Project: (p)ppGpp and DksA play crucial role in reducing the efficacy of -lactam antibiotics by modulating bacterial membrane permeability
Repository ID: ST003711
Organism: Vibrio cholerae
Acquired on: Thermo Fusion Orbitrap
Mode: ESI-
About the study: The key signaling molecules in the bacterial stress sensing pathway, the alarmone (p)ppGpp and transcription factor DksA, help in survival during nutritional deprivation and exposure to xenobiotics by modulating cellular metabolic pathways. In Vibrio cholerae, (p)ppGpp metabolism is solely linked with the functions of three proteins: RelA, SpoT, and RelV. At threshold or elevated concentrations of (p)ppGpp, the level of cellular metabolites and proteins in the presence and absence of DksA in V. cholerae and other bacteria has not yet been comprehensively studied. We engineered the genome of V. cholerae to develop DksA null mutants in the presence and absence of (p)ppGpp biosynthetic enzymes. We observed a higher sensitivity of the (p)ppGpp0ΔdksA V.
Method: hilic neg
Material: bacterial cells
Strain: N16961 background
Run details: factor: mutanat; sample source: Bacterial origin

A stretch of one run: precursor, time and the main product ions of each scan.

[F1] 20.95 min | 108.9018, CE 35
peaks = {52.6670: 84, 54.5100: 80, 69.6135: 81, 70.0367: 97, 71.1800: 79, 74.6876: 86, 74.7572: 100, 76.5161: 88, 82.4826: 88, 84.6519: 79, 85.3602: 89, 87.1627: 94, 87.9474: 77, 105.8209: 76}

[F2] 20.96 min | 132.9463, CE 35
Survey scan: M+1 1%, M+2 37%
peaks = {50.5554: 22, 51.3165: 22, 55.9593: 22, 56.4586: 21, 59.0133: 100, 59.2071: 22, 65.8073: 24, 75.4409: 23, 115.1614: 24, 130.2162: 24}

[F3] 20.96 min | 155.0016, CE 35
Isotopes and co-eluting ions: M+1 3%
peaks = {59.0135: 100}

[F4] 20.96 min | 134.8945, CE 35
peaks = {59.0134: 40, 59.9949: 20, 99.9251: 28, 107.0497: 21, 134.8942: 100}

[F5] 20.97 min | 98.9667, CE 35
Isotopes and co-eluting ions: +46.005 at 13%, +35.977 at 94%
peaks = {50.9754: 22, 51.1897: 20, 54.8014: 18, 55.8464: 19, 56.2260: 22, 56.5227: 18, 60.9927: 100, 69.4082: 23}

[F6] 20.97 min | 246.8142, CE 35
peaks = {75.9872: 18, 80.9041: 18, 94.0093: 19, 108.9014: 100, 110.8984: 29, 136.8787: 20, 173.1504: 20, 175.0760: 37, 176.0835: 28, 219.1750: 21}

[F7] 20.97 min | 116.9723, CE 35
peaks = {59.0133: 100, 83.9210: 42, 99.9253: 60, 103.0955: 40}

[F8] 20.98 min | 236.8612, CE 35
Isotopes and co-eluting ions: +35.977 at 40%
peaks = {59.0134: 99, 72.9693: 100, 209.1605: 87, 217.8756: 91}

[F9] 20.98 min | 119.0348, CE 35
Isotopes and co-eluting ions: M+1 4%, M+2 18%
peaks = {59.0135: 100}

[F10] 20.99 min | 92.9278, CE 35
peaks = {52.0627: 64, 56.9991: 56, 57.0819: 49, 65.0140: 100}

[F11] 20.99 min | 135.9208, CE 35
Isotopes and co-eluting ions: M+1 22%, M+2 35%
peaks = {53.0304: 13, 61.9881: 100, 66.0697: 14, 73.9393: 15}

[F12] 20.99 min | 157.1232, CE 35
peaks = {59.0135: 100}
